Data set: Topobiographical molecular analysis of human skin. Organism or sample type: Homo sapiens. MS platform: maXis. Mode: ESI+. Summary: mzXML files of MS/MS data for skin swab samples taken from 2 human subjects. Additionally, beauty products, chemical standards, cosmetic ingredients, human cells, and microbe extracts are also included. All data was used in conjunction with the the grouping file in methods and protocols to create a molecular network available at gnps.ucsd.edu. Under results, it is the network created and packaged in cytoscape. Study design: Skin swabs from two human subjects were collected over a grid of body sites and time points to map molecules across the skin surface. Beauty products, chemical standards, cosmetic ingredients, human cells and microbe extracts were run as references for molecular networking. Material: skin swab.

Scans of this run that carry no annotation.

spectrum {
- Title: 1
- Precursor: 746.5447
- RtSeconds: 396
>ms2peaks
133.086 <82>
177.159 <44>
189.147 <40>
218.016 <45>
219.118 <44>
223.035 <42>
223.133 <58>
227.130 <62>
313.970 <42>
315.200 <58>
333.242 <40>
407.323 <49>
427.140 <45>
427.267 <49>
429.153 <53>
435.252 <51>
544.796 <42>
587.217 <45>
729.534 <100>
730.540 <67>
744.418 <64>
744.977 <56>
}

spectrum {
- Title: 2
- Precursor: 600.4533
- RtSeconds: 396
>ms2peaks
117.089 <8>
133.084 <49>
177.111 <21>
213.222 <7>
221.139 <13>
257.246 <15>
265.163 <8>
283.178 <7>
301.272 <11>
302.276 <8>
309.190 <8>
328.196 <8>
345.295 <6>
371.235 <11>
415.254 <17>
435.327 <8>
517.363 <7>
583.440 <100>
584.445 <37>
585.450 <15>
597.223 <7>
598.456 <11>
}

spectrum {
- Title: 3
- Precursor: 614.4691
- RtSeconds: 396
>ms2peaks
133.087 <18>
147.114 <9>
156.052 <9>
177.112 <26>
197.124 <8>
221.138 <18>
227.234 <14>
261.035 <9>
271.259 <29>
272.266 <12>
304.180 <9>
315.290 <11>
337.094 <14>
365.140 <8>
371.225 <9>
376.190 <8>
381.360 <9>
399.376 <11>
415.253 <43>
597.453 <100>
598.459 <68>
599.456 <15>
}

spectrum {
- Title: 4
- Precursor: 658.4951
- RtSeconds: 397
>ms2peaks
109.961 <13>
124.085 <19>
133.085 <15>
166.078 <14>
177.111 <21>
195.124 <15>
209.157 <12>
229.130 <16>
265.166 <13>
271.256 <19>
309.192 <36>
313.209 <12>
337.098 <23>
451.316 <19>
469.328 <18>
561.392 <48>
563.408 <18>
597.461 <18>
620.421 <17>
641.483 <100>
642.487 <46>
656.493 <13>
}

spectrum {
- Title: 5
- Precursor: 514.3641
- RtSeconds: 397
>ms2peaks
133.087 <15>
188.107 <8>
209.125 <9>
230.197 <9>
271.270 <10>
321.119 <12>
351.166 <9>
406.249 <22>
414.754 <19>
417.239 <11>
475.332 <10>
495.388 <29>
496.391 <24>
497.340 <11>
505.860 <56>
506.361 <26>
506.869 <13>
507.366 <17>
508.340 <19>
508.839 <18>
511.344 <9>
512.415 <100>
}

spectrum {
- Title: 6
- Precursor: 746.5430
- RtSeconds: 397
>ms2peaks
115.060 <22>
125.099 <26>
133.083 <24>
143.107 <23>
144.088 <25>
167.094 <24>
175.096 <26>
177.110 <55>
189.049 <26>
219.121 <24>
326.126 <23>
337.109 <29>
371.238 <23>
433.276 <23>
439.314 <24>
484.369 <24>
485.753 <23>
538.439 <23>
696.503 <24>
729.533 <100>
730.537 <74>
744.480 <33>
}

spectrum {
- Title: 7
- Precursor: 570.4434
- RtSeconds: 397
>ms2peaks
105.036 <6>
123.119 <5>
133.086 <11>
161.114 <6>
169.097 <5>
221.141 <9>
253.146 <5>
265.168 <8>
271.259 <10>
283.174 <5>
289.094 <5>
309.187 <9>
315.286 <12>
327.287 <5>
353.215 <11>
371.228 <35>
372.230 <13>
539.334 <6>
553.428 <100>
554.434 <30>
555.433 <13>
568.282 <8>
}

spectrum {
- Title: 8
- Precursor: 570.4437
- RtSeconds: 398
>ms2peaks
105.065 <10>
109.095 <6>
133.087 <21>
177.108 <19>
221.135 <8>
222.141 <9>
225.079 <6>
247.925 <6>
265.163 <16>
271.262 <7>
277.208 <6>
284.188 <7>
315.288 <19>
353.224 <6>
371.227 <16>
372.227 <8>
465.386 <11>
509.410 <8>
553.430 <100>
554.433 <29>
555.436 <12>
567.336 <8>
}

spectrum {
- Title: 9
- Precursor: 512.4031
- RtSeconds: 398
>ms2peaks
117.090 <10>
133.085 <22>
177.113 <17>
178.116 <6>
210.114 <6>
221.138 <12>
257.243 <9>
265.167 <8>
301.273 <17>
309.193 <5>
327.200 <20>
328.203 <6>
377.329 <6>
407.336 <6>
414.755 <5>
451.354 <7>
495.388 <100>
496.393 <39>
497.397 <10>
505.861 <8>
507.489 <6>
509.402 <6>
}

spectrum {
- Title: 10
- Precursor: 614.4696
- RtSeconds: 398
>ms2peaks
111.119 <7>
133.085 <11>
221.136 <10>
235.140 <6>
265.165 <12>
271.264 <8>
301.153 <8>
315.288 <10>
337.098 <9>
339.213 <6>
353.218 <8>
365.136 <6>
371.229 <13>
415.255 <11>
423.348 <6>
460.777 <6>
574.372 <6>
579.419 <6>
593.362 <6>
597.455 <100>
598.458 <28>
599.458 <7>
}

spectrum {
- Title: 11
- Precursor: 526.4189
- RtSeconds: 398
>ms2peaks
133.085 <12>
177.111 <25>
199.127 <5>
221.140 <13>
227.127 <5>
245.132 <14>
265.164 <7>
271.264 <7>
309.191 <8>
315.292 <5>
316.285 <5>
327.199 <47>
328.208 <8>
337.276 <7>
465.370 <8>
507.367 <6>
508.372 <6>
509.355 <6>
509.405 <100>
510.407 <50>
511.409 <6>
524.423 <5>
}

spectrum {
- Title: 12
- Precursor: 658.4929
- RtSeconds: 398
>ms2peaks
119.089 <10>
123.086 <13>
133.085 <16>
177.109 <29>
221.139 <17>
227.226 <10>
239.089 <12>
265.165 <16>
272.163 <10>
301.094 <10>
309.187 <10>
315.282 <13>
321.155 <10>
354.209 <20>
415.248 <12>
459.282 <22>
561.395 <32>
562.396 <18>
637.850 <11>
641.483 <100>
642.483 <44>
643.487 <13>
}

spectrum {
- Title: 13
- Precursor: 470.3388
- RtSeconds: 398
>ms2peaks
120.084 <7>
133.086 <15>
169.195 <6>
177.110 <8>
283.173 <8>
362.222 <13>
362.720 <5>
370.740 <13>
371.233 <10>
373.214 <10>
417.306 <7>
451.361 <49>
452.365 <26>
461.838 <34>
461.885 <5>
462.337 <31>
462.835 <8>
463.347 <6>
464.314 <22>
464.814 <12>
465.313 <6>
468.388 <100>
}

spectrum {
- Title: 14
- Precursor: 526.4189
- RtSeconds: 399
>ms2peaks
133.087 <16>
150.902 <3>
177.112 <24>
199.126 <3>
221.138 <4>
227.236 <3>
245.133 <3>
263.237 <3>
265.163 <4>
271.266 <9>
283.175 <3>
309.190 <5>
315.285 <12>
327.202 <37>
329.207 <4>
466.106 <3>
507.367 <7>
509.339 <3>
509.405 <100>
510.408 <35>
511.408 <10>
524.365 <3>
}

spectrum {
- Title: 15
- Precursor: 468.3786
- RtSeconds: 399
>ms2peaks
127.150 <6>
133.085 <23>
177.111 <21>
196.126 <4>
199.122 <6>
213.219 <4>
221.138 <15>
243.150 <4>
257.247 <19>
258.249 <4>
265.165 <4>
271.262 <6>
283.172 <23>
301.276 <6>
309.189 <7>
345.293 <4>
362.227 <15>
370.725 <6>
407.344 <6>
451.361 <100>
452.367 <35>
461.842 <4>
}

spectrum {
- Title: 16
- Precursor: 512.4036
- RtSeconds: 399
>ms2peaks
105.073 <7>
133.085 <24>
163.109 <8>
177.113 <25>
195.119 <11>
210.113 <7>
257.247 <13>
271.819 <8>
295.696 <8>
301.271 <8>
327.202 <29>
328.166 <8>
370.738 <7>
384.238 <8>
406.249 <7>
407.337 <8>
414.242 <7>
495.385 <100>
496.393 <31>
497.396 <17>
509.404 <9>
510.405 <9>
}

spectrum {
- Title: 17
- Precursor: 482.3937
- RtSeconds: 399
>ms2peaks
127.144 <5>
133.085 <21>
141.110 <6>
161.114 <4>
177.110 <9>
178.119 <4>
181.199 <4>
195.117 <5>
221.136 <7>
227.237 <5>
228.243 <3>
239.148 <7>
243.146 <4>
271.263 <9>
283.174 <49>
284.177 <8>
315.284 <4>
316.290 <5>
465.378 <100>
466.380 <39>
467.384 <6>
479.255 <4>
}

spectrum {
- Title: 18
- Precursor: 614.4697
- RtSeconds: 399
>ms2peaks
117.090 <11>
125.065 <11>
133.085 <29>
157.075 <9>
161.112 <10>
177.110 <24>
178.116 <14>
193.091 <9>
221.135 <23>
255.966 <10>
271.262 <11>
311.263 <9>
315.190 <9>
337.101 <19>
339.111 <9>
339.140 <9>
397.249 <12>
415.251 <38>
597.455 <100>
598.460 <46>
599.468 <9>
612.459 <10>
}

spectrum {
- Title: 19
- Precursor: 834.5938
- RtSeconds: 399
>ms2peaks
117.088 <35>
120.037 <22>
129.073 <23>
133.089 <22>
177.112 <37>
199.094 <20>
224.144 <23>
275.159 <28>
304.201 <25>
372.951 <21>
441.267 <21>
521.278 <22>
544.022 <21>
737.517 <57>
739.474 <21>
751.373 <22>
755.581 <23>
764.344 <21>
817.592 <100>
818.585 <41>
819.890 <23>
831.465 <27>
}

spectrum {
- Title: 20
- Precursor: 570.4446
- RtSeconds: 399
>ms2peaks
109.100 <8>
133.084 <22>
138.959 <8>
163.071 <8>
177.113 <15>
183.104 <8>
183.207 <17>
221.136 <17>
265.162 <25>
271.263 <15>
279.164 <8>
283.170 <12>
297.241 <10>
309.194 <11>
371.227 <45>
372.229 <8>
480.230 <8>
481.329 <8>
528.004 <8>
553.431 <100>
554.433 <58>
555.443 <11>
}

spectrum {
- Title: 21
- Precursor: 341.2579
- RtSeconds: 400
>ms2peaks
105.033 <37>
105.112 <6>
149.129 <5>
152.091 <5>
163.075 <100>
163.114 <5>
164.079 <13>
171.857 <6>
194.107 <5>
201.167 <6>
257.250 <6>
268.257 <5>
290.041 <6>
299.157 <10>
300.164 <7>
300.888 <5>
302.182 <6>
304.218 <5>
305.165 <5>
321.219 <6>
326.676 <6>
339.113 <10>
}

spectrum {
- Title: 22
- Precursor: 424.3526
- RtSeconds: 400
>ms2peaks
133.085 <27>
151.094 <13>
169.195 <7>
174.077 <6>
177.112 <19>
178.117 <6>
188.104 <5>
195.122 <9>
213.220 <7>
221.139 <11>
239.146 <42>
240.153 <7>
255.247 <5>
257.250 <10>
301.278 <9>
318.197 <11>
341.164 <5>
353.850 <6>
407.337 <100>
408.339 <33>
409.339 <7>
422.354 <8>
}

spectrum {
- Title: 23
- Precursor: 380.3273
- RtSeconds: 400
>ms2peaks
89.056 <5>
105.030 <4>
133.085 <14>
145.061 <5>
151.090 <4>
177.111 <26>
178.995 <4>
195.121 <49>
196.123 <7>
209.042 <5>
257.247 <9>
258.253 <5>
319.282 <8>
334.095 <4>
337.209 <5>
339.253 <4>
351.408 <4>
357.201 <4>
363.309 <100>
364.310 <24>
365.315 <5>
378.338 <4>
}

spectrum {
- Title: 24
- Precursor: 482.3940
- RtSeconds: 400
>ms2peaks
123.114 <4>
127.108 <6>
133.085 <8>
144.077 <4>
161.135 <6>
177.111 <16>
183.211 <6>
213.097 <4>
221.138 <7>
271.262 <10>
283.175 <54>
284.178 <13>
285.179 <5>
315.286 <13>
359.313 <6>
406.212 <4>
462.273 <4>
463.362 <4>
465.378 <100>
466.382 <24>
467.383 <10>
479.331 <4>
}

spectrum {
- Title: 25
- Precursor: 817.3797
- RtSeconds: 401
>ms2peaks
105.032 <33>
111.043 <32>
129.054 <25>
177.090 <100>
178.097 <16>
183.102 <15>
201.113 <34>
202.114 <18>
273.169 <14>
341.028 <13>
345.127 <13>
377.191 <16>
402.214 <18>
441.206 <51>
495.254 <38>
545.237 <22>
599.282 <28>
641.316 <12>
695.357 <41>
746.342 <15>
796.414 <14>
813.464 <15>
}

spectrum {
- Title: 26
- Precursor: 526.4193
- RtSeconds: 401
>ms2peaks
133.085 <10>
155.090 <3>
177.113 <17>
178.118 <6>
213.042 <3>
221.136 <8>
227.234 <8>
240.151 <3>
242.251 <5>
265.163 <4>
271.260 <7>
283.175 <3>
299.000 <4>
315.294 <6>
327.200 <35>
328.204 <12>
413.198 <4>
465.370 <6>
495.361 <3>
507.390 <5>
509.404 <100>
510.407 <21>
}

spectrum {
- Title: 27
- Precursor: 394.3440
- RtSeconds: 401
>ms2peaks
113.131 <8>
123.112 <9>
133.085 <16>
145.098 <7>
150.970 <7>
151.100 <7>
158.100 <7>
177.114 <15>
192.090 <9>
195.122 <90>
196.125 <36>
197.121 <8>
221.137 <16>
264.231 <7>
271.258 <7>
286.244 <7>
292.086 <7>
301.074 <7>
377.324 <100>
378.326 <35>
379.326 <9>
390.888 <8>
}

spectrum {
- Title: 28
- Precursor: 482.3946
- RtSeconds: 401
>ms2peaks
94.067 <4>
127.147 <8>
133.086 <17>
141.115 <4>
177.000 <4>
177.111 <22>
183.210 <6>
195.125 <6>
199.124 <7>
221.138 <6>
261.109 <4>
265.161 <4>
271.263 <12>
283.174 <55>
284.173 <10>
384.236 <4>
417.688 <4>
426.232 <4>
465.377 <100>
466.380 <35>
467.383 <6>
482.402 <35>
}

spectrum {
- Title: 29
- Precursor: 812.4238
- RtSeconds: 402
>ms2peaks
101.060 <15>
105.033 <24>
111.043 <38>
123.041 <13>
129.053 <31>
177.089 <100>
178.092 <20>
183.101 <13>
201.112 <29>
255.158 <11>
273.168 <37>
377.195 <42>
401.217 <22>
441.211 <13>
473.272 <22>
545.237 <17>
577.300 <18>
578.299 <12>
601.320 <35>
673.373 <14>
777.404 <19>
795.414 <25>
}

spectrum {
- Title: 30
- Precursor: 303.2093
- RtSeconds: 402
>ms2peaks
85.937 <3>
99.008 <5>
100.137 <3>
103.073 <3>
105.036 <3>
111.114 <3>
112.144 <4>
118.017 <4>
135.029 <4>
145.085 <100>
146.089 <21>
147.109 <4>
149.136 <3>
160.137 <3>
164.973 <3>
173.080 <3>
197.143 <3>
201.147 <28>
202.147 <8>
219.158 <7>
265.059 <4>
285.277 <7>
}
